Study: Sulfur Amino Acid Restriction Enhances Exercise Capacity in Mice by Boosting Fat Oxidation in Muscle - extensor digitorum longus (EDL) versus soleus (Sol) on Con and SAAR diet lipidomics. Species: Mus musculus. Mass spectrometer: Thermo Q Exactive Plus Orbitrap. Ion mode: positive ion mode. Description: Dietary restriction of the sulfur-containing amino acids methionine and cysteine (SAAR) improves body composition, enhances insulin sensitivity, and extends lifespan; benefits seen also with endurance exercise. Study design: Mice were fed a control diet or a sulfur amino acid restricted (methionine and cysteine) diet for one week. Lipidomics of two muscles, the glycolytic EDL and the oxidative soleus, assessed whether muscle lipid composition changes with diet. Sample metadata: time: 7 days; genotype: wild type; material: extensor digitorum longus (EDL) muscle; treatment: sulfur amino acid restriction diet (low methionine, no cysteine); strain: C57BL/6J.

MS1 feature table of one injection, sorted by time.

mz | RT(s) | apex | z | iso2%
798.765 | 600 | 1.2e6 | 1 | -
726.707 | 600 | 1.1e6 | 1 | 11
763.703 | 600 | 7.5e5 | 1 | -
663.639 | 600 | 4.8e5 | 1 | -
840.776 | 600 | 4.2e5 | 1 | -
645.627 | 600 | 3.8e5 | 1 | -
357.299 | 600 | 3.5e5 | 1 | -
339.289 | 600 | 3.3e5 | - | -
814.760 | 600 | 3.0e5 | 1 | -
740.723 | 600 | 2.9e5 | 1 | -
742.567 | 600 | 2.7e5 | - | -
379.281 | 600 | 2.4e5 | - | -
625.587 | 602 | 9.8e5 | 1 | -
770.734 | 602 | 4.9e5 | 1 | -
791.733 | 602 | 4.6e5 | 1 | -
647.570 | 602 | 2.9e5 | - | -
297.221 | 602 | 2.1e5 | - | -
349.310 | 603 | 5.3e5 | - | -
992.745 | 603 | 3.6e5 | 1 | -
785.679 | 603 | 3.1e5 | - | -
854.554 | 603 | 3.1e5 | 1 | -
505.389 | 603 | 2.8e5 | - | -
422.383 | 603 | 2.5e5 | - | -
319.263 | 604 | 7.9e5 | 1 | -
568.478 | 604 | 5.2e5 | 1 | -
702.215 | 604 | 3.5e5 | 1 | -
486.451 | 604 | 2.0e5 | - | -
718.644 | 606 | 1.3e6 | 1 | 11
384.325 | 606 | 1.3e6 | 1 | -
406.310 | 606 | 5.6e5 | - | -
874.760 | 606 | 3.0e5 | 1 | -
479.399 | 606 | 2.1e5 | 1 | -
783.671 | 607 | 1.9e6 | 1 | -
790.702 | 607 | 1.8e6 | 1 | 14
760.692 | 607 | 1.3e6 | 1 | 14
739.574 | 607 | 9.5e5 | 1 | -
860.744 | 607 | 8.1e5 | 1 | 18
732.661 | 607 | 5.9e5 | 1 | -
811.702 | 607 | 4.4e5 | 1 | -
834.729 | 607 | 4.2e5 | 1 | -
698.543 | 607 | 3.6e5 | 1 | -
701.030 | 607 | 3.4e5 | 1 | -
359.294 | 607 | 2.9e5 | - | -
435.383 | 607 | 2.7e5 | - | -
379.393 | 607 | 2.6e5 | - | -
337.213 | 607 | 2.1e5 | - | -
797.687 | 609 | 1.5e6 | 1 | 17
310.154 | 609 | 1.0e6 | 1 | -
846.728 | 609 | 8.4e5 | 1 | 17
948.718 | 609 | 6.7e5 | 1 | 20
552.402 | 609 | 5.5e5 | 1 | -
477.384 | 610 | 5.2e5 | - | -
327.289 | 610 | 3.5e5 | - | -
832.713 | 610 | 3.4e5 | 1 | -
790.509 | 610 | 3.1e5 | 1 | -
503.399 | 610 | 3.1e5 | 1 | -
466.461 | 610 | 2.9e5 | - | -
371.294 | 610 | 2.7e5 | - | -
492.477 | 610 | 2.5e5 | - | -
483.376 | 610 | 2.5e5 | - | -
310.310 | 611 | 5.8e5 | 1 | -
463.414 | 611 | 5.4e5 | 1 | -
804.488 | 611 | 4.8e5 | 1 | -
523.361 | 611 | 2.2e5 | - | -
872.555 | 611 | 2.1e5 | - | -
325.310 | 613 | 1.9e6 | 1 | -
524.452 | 613 | 4.9e5 | 1 | -
518.405 | 613 | 4.2e5 | 1 | -
485.431 | 613 | 3.3e5 | - | -
408.308 | 613 | 2.5e5 | - | -
388.378 | 613 | 2.0e5 | - | -
365.302 | 614 | 1.5e6 | 1 | -
361.310 | 614 | 6.8e5 | - | -
367.356 | 614 | 6.2e5 | 1 | -
654.515 | 614 | 5.2e5 | 1 | -
442.425 | 614 | 4.6e5 | 1 | -
461.363 | 614 | 2.1e5 | - | -
904.693 | 616 | 7.6e5 | 1 | -
361.331 | 616 | 2.4e5 | - | -
332.294 | 617 | 1.7e6 | 1 | -
546.371 | 617 | 1.6e6 | 1 | -
494.493 | 617 | 1.3e6 | 1 | -
532.355 | 617 | 1.3e6 | 1 | -
417.370 | 617 | 1.1e6 | 1 | -
560.386 | 617 | 7.9e5 | 1 | -
440.446 | 617 | 7.3e5 | 1 | -
270.279 | 617 | 6.8e5 | 1 | -
576.381 | 617 | 5.5e5 | 1 | -
407.388 | 617 | 4.9e5 | 1 | -
558.371 | 617 | 3.3e5 | 1 | -
468.477 | 618 | 1.0e6 | 1 | -
447.381 | 618 | 8.1e5 | 1 | -
482.493 | 618 | 5.5e5 | 1 | -
524.504 | 618 | 4.5e5 | 1 | -
425.398 | 618 | 3.5e5 | - | -
788.543 | 618 | 3.5e5 | 1 | -
679.635 | 618 | 3.1e5 | 1 | -
470.456 | 618 | 2.2e5 | - | -
328.321 | 620 | 8.6e5 | 1 | -
846.549 | 620 | 4.9e5 | - | -
